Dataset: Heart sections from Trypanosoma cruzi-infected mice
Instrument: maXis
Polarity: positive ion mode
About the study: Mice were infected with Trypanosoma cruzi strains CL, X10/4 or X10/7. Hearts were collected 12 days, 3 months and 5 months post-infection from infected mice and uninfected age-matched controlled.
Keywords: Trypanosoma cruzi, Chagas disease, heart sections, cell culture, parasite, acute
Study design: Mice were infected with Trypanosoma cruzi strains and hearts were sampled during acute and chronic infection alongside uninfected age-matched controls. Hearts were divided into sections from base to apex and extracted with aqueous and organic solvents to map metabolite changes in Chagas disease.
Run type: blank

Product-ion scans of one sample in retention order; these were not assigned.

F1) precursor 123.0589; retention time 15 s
strong (>30%): 80.053 123.057
medium (5-30%): 96.048 99.006

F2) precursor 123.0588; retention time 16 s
strong (>30%): 80.055 123.058
medium (5-30%): 107.886

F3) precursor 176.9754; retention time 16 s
strong (>30%): 91.057 118.089
medium (5-30%): 84.954 92.061 97.012 100.947 113.966 119.054 119.089 124.968 128.959 133.961 135.938 176.979

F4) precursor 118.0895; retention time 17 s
strong (>30%): 100.115
medium (5-30%): 98.102 101.118 118.090

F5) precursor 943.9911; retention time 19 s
strong (>30%): 943.992
medium (5-30%): 84.087 85.029 104.111 278.052 344.083 363.175 383.030 470.850 488.894 495.226 569.892 640.749 739.498

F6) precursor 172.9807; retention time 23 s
strong (>30%): 84.963
medium (5-30%): 79.058 84.916 98.069 102.975 104.991 114.975 115.985 118.944 120.984 146.028 146.967 154.940 161.024

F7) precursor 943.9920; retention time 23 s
strong (>30%): 943.994
medium (5-30%): 377.087 412.835 433.955 451.500 459.953 507.502 553.784 577.864 620.722 642.207 697.905 793.972 836.615

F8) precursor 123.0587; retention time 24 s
strong (>30%): 80.054 123.059
medium (5-30%): 78.046 81.073 96.048 105.049

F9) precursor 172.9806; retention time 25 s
strong (>30%): 84.964
medium (5-30%): 90.951 95.096 100.935 102.975 104.049 112.118 113.966 114.975 122.019 122.978 127.056 140.022 146.962

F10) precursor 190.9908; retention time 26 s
strong (>30%): 84.964
medium (5-30%): 74.956 74.992 85.967 106.958 116.999 119.954 121.104 126.974 133.065 133.989 146.966 172.946 176.984

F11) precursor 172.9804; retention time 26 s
strong (>30%): 84.963
medium (5-30%): 74.956 99.008 102.972 105.937 117.937 118.946 119.957 122.977 131.984 132.005 136.957 146.964 154.942

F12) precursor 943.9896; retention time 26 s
strong (>30%): 943.989
medium (5-30%): 125.993 176.896 218.037 218.090 339.020 374.933 489.499 567.768 645.779 789.650 821.436 934.491
weak (<5%): 894.482

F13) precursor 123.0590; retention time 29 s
strong (>30%): 80.053 123.059
medium (5-30%): 96.047 115.008
weak (<5%): 105.048 106.029

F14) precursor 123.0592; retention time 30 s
strong (>30%): 80.053 123.059
medium (5-30%): 96.051
weak (<5%): 78.027 79.035 81.053

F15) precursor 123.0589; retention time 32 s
strong (>30%): 80.053 96.048 123.060
medium (5-30%): 78.038

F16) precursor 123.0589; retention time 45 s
strong (>30%): 80.052 123.059
medium (5-30%): 95.068 96.047
weak (<5%): 81.074

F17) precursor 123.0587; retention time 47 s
strong (>30%): 80.053 123.059
medium (5-30%): 78.037 96.049 100.033 106.079
weak (<5%): 85.973

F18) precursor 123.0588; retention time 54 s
strong (>30%): 80.054 123.058
medium (5-30%): 78.043 79.059 96.046 99.001 103.999 104.994
weak (<5%): 97.051

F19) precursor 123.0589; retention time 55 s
strong (>30%): 80.053 123.060
medium (5-30%): 78.039 96.049 106.033
weak (<5%): 99.006 105.047

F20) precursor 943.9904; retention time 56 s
strong (>30%): 943.989
medium (5-30%): 242.939 248.915 298.998 336.026 390.322 471.162 472.366 488.303 589.731 654.616 675.888 769.644 808.044

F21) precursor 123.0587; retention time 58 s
strong (>30%): 80.054 123.059
medium (5-30%): 78.040 81.056 96.046 106.032

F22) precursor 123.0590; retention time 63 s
strong (>30%): 80.052 123.059
medium (5-30%): 79.055 96.048
weak (<5%): 78.036

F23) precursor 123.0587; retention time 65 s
strong (>30%): 80.053 123.058
medium (5-30%): 96.048 97.007
weak (<5%): 78.037

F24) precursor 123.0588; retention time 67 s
strong (>30%): 80.053 123.059
medium (5-30%): 96.049
weak (<5%): 105.048 105.072 106.034

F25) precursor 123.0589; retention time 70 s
strong (>30%): 80.054 123.058
medium (5-30%): 79.059 81.059 96.045 97.011
weak (<5%): 78.039 80.996 105.049

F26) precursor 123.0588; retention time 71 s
strong (>30%): 80.053 96.049 123.059
medium (5-30%): 78.040 95.065

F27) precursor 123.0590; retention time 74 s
strong (>30%): 80.053 123.059
medium (5-30%): 78.039 96.048
weak (<5%): 99.005

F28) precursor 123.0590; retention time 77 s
strong (>30%): 80.053 123.059
medium (5-30%): 78.038 81.058 96.050

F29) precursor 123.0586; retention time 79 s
strong (>30%): 80.052 96.050 123.058
weak (<5%): 81.057

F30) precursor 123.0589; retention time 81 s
strong (>30%): 80.053 96.050 123.059
weak (<5%): 105.048

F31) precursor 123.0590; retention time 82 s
strong (>30%): 80.053 123.058
medium (5-30%): 78.037 91.956 96.046 105.052
weak (<5%): 80.109 108.061

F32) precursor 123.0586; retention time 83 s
strong (>30%): 80.053 123.060
medium (5-30%): 95.067 96.047 106.028

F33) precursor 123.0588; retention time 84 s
strong (>30%): 80.054 123.058
medium (5-30%): 78.039 79.043
weak (<5%): 96.099 106.031 107.052

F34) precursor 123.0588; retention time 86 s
strong (>30%): 80.055 123.059
medium (5-30%): 78.040 96.048
weak (<5%): 81.059 95.065 117.024 121.043

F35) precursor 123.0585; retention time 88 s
strong (>30%): 80.053 123.059
medium (5-30%): 78.038 96.050

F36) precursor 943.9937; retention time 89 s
strong (>30%): 943.993
medium (5-30%): 96.090 199.876 428.845 448.779 456.006 475.271 478.915 488.844 545.775 556.771 590.721 705.707 816.673

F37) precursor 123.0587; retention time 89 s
strong (>30%): 80.054 123.059
medium (5-30%): 79.054 96.048

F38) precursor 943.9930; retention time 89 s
strong (>30%): 943.992
medium (5-30%): 271.990 394.875 466.716 516.574 563.372 580.771 586.896 606.735 614.875 615.026 682.854 729.881 815.496

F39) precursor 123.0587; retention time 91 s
strong (>30%): 80.053 123.060
medium (5-30%): 78.039 96.047
weak (<5%): 106.032

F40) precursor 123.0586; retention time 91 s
strong (>30%): 80.054 96.049 123.059
medium (5-30%): 78.036 79.045

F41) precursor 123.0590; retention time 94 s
strong (>30%): 80.053 123.059
medium (5-30%): 84.990 96.048
weak (<5%): 81.054

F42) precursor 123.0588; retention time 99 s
strong (>30%): 80.053 123.059
medium (5-30%): 78.042 96.049
weak (<5%): 106.031

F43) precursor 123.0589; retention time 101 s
strong (>30%): 80.053 123.059
medium (5-30%): 78.039 96.045 97.056 117.016

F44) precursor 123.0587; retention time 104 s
strong (>30%): 80.054 123.058
medium (5-30%): 96.051
weak (<5%): 78.037 79.041 81.047 99.007 106.030

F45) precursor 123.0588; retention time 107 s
strong (>30%): 80.053 123.059
medium (5-30%): 78.034 96.047 106.012
weak (<5%): 81.056 95.063 97.054 99.010 115.008

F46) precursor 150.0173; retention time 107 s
strong (>30%): 84.963 99.009
medium (5-30%): 79.002 80.996 88.992 102.972 103.055 108.996 117.021 118.988 126.999 138.992 150.017
weak (<5%): 105.002

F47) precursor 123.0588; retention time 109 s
strong (>30%): 80.054 123.059
medium (5-30%): 78.039 96.050 97.053 106.034
weak (<5%): 84.962 97.011

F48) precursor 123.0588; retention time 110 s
strong (>30%): 80.053 123.059
medium (5-30%): 78.040 79.002 106.045
weak (<5%): 95.062 106.023

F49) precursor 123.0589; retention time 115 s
strong (>30%): 80.052 123.059
medium (5-30%): 78.035 96.049 99.008

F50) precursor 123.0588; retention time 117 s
strong (>30%): 80.053 123.059
medium (5-30%): 81.056 96.050 115.011
weak (<5%): 83.063 84.961 106.032

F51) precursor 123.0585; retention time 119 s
strong (>30%): 80.053 123.059
medium (5-30%): 78.039 96.050 106.032
weak (<5%): 79.058 97.012 105.048 121.092

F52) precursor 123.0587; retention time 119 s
strong (>30%): 80.052 123.059
medium (5-30%): 78.039 81.057 86.995 96.049 103.999
weak (<5%): 104.036 105.047 106.032

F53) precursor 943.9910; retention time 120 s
strong (>30%): 943.989
medium (5-30%): 253.102 421.851 436.401 439.928 453.784 502.750 514.875 594.380 600.144 700.654 847.276 875.655 937.883

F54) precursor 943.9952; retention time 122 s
strong (>30%): 943.997
medium (5-30%): 112.055 246.931 421.380 451.497 467.761 471.319 474.898 539.946 558.729 635.973 669.863 800.888 834.549

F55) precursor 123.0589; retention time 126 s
strong (>30%): 80.054 123.058
medium (5-30%): 78.034 96.049 106.034

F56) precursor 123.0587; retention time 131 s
strong (>30%): 80.054 123.059
medium (5-30%): 78.037 96.047
weak (<5%): 79.056

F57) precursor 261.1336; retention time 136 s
strong (>30%): 261.135
medium (5-30%): 75.051 79.059 110.076 118.043 136.081 139.008 145.055 147.090 157.071 165.004 167.083 183.106 203.025

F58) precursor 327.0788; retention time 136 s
strong (>30%): 134.052 175.077 247.123
medium (5-30%): 81.048 82.032 106.055 108.070 133.065 135.058 149.075 176.080 200.068 215.097 248.125

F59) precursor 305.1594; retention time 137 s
strong (>30%): 79.059 305.161
medium (5-30%): 81.074 105.072 109.069 110.074 115.041 125.063 129.054 136.088 155.096 177.098 193.050 290.100

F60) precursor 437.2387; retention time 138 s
strong (>30%): 437.237
medium (5-30%): 91.056 93.074 109.067 120.083 184.087
weak (<5%): 84.084 153.058 157.066 177.129 193.050 230.036 237.022 435.222

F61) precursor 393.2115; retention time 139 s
strong (>30%): 393.215
medium (5-30%): 85.095 95.067 100.115 120.084 121.092 125.067 149.026 151.079 154.064 163.080 199.097 230.082 332.021

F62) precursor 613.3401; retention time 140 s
strong (>30%): 613.341
medium (5-30%): 84.085 86.065 98.067 109.069 110.072 120.084 143.082 184.076 280.164 311.114 339.179 353.162 611.287

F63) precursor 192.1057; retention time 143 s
strong (>30%): 192.105
medium (5-30%): 94.971 98.098 105.072 107.051 107.076 108.085 131.079 134.063 149.084 150.098 153.011 174.098
weak (<5%): 181.079

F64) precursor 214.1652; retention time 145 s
strong (>30%): 79.025 99.064 129.052
medium (5-30%): 77.009 78.007 81.076 83.051 91.062 94.038 113.023 144.084 145.051 191.149 195.129

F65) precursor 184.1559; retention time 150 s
strong (>30%): 156.140 184.158
medium (5-30%): 79.059 81.073 82.069 84.965 116.975 123.085 126.099 137.142 142.080 152.061 157.145 177.103

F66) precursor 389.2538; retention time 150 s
strong (>30%): 205.136 387.241 389.251
medium (5-30%): 79.062 105.072 109.104 123.084 139.079 152.047 155.078 178.125 203.155 263.161 300.789

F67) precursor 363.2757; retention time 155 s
strong (>30%): 155.022 171.018
medium (5-30%): 75.029 93.074 119.003 119.086 121.018 137.011 153.007 154.013 157.000 173.014 251.151 361.161

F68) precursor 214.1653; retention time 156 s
strong (>30%): 79.025
medium (5-30%): 75.029 81.072 87.029 93.040 95.021 95.051 96.062 97.035 99.066 115.059 117.075 191.150
weak (<5%): 111.064

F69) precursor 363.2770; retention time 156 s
strong (>30%): 153.008 155.022 171.017
medium (5-30%): 75.030 122.999 123.083 137.012 139.029 157.004 172.021 173.000 173.018 233.146 251.153

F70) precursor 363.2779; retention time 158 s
strong (>30%): 137.012 155.023 157.003 171.017
medium (5-30%): 77.047 81.073 95.088 121.015 123.085 138.991 139.082 143.008 172.014 172.998

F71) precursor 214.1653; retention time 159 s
strong (>30%): 79.025 95.018
medium (5-30%): 75.031 78.048 83.050 93.042 97.035 97.050 106.050 117.077 143.092 155.127 173.134 191.146

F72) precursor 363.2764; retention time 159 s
strong (>30%): 153.005 155.024 171.017
medium (5-30%): 75.031 93.038 97.072 121.016 122.994 123.084 137.011 156.023 157.001 172.015 173.016

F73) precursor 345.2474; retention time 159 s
strong (>30%): 155.024 157.001 171.017
medium (5-30%): 75.028 79.025 79.057 93.040 95.019 111.084 117.038 137.010 153.004 172.997 240.238

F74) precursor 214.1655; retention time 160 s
strong (>30%): 79.025
medium (5-30%): 75.030 77.007 77.046 80.024 85.051 95.020 97.035 102.042 113.085 117.075 141.004 191.151 192.154

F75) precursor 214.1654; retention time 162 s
strong (>30%): 79.025
medium (5-30%): 77.006 77.044 80.028 93.040 95.020 96.021 97.035 97.048 103.060 117.078 191.153
weak (<5%): 95.003 131.091

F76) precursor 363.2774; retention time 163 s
strong (>30%): 137.011 153.006 155.020 171.018
medium (5-30%): 119.001 121.017 138.992 156.023 157.004 172.017 251.153 363.275
weak (<5%): 172.999 173.021

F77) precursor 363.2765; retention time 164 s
strong (>30%): 155.021 171.018
medium (5-30%): 79.025 93.042 119.001 121.016 137.013 138.991 139.027 153.007 157.001 173.016 251.157 363.281

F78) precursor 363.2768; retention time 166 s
strong (>30%): 155.021 171.021
medium (5-30%): 77.047 93.072 95.086 119.063 120.084 122.995 139.025 153.005 157.002 161.027 212.049 251.155

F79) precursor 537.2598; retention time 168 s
strong (>30%): 123.058
medium (5-30%): 80.053 85.032 86.101 107.087 119.087 135.084 139.077 149.102 184.074 415.209
weak (<5%): 79.060 109.078 120.083

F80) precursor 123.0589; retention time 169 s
strong (>30%): 80.054 123.060
medium (5-30%): 83.063 96.047 105.049

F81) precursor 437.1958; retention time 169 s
strong (>30%): 437.193
medium (5-30%): 86.100 91.057 92.062 95.089 119.086 121.090 123.057 123.082 167.109 184.075 303.119 369.193 434.174

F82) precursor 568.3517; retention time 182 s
strong (>30%): 86.100 125.004 184.078
medium (5-30%): 98.987 425.323
weak (<5%): 85.030 93.074 104.110 106.001 116.998 185.081 341.305 496.342 566.383

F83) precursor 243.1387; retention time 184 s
strong (>30%): 243.139
medium (5-30%): 92.950 114.960 133.080 161.110

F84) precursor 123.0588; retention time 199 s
strong (>30%): 80.053 123.061
medium (5-30%): 78.037 82.060 96.045

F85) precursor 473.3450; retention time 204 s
strong (>30%): 473.348
medium (5-30%): 98.987 107.089 110.071 125.000 129.050 133.105 187.146 249.076 287.185 308.662 345.177 399.217 453.334

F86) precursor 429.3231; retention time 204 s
strong (>30%): 429.323
medium (5-30%): 86.091 95.089 119.090 131.003 184.081 258.026 311.300 330.904
weak (<5%): 79.057 122.077 287.119 341.197 361.266

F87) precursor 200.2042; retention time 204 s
strong (>30%): 200.204
medium (5-30%): 81.074 84.082 86.099 97.105 98.101 145.076 165.071 181.101

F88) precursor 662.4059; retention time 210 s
strong (>30%): 125.003 184.077
medium (5-30%): 81.073 86.100 185.078
weak (<5%): 81.037 83.052 91.058 95.088 110.075 128.089 129.104 181.102 662.399

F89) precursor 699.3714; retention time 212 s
strong (>30%): 86.101 125.004 184.076 439.342
medium (5-30%): 79.059 81.073 83.088 95.090 99.047 173.086 185.078 395.318 440.348 441.350

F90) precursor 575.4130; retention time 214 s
strong (>30%): 86.100 125.001 184.076 575.413
medium (5-30%): 95.091 101.027 102.098 119.054 136.080 167.076 173.096 189.167 194.078 439.332

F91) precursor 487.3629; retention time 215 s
strong (>30%): 487.364
medium (5-30%): 83.086 84.086 147.019 184.069 469.033
weak (<5%): 80.056 81.074 86.099 162.061 185.016 193.125 209.112 252.108
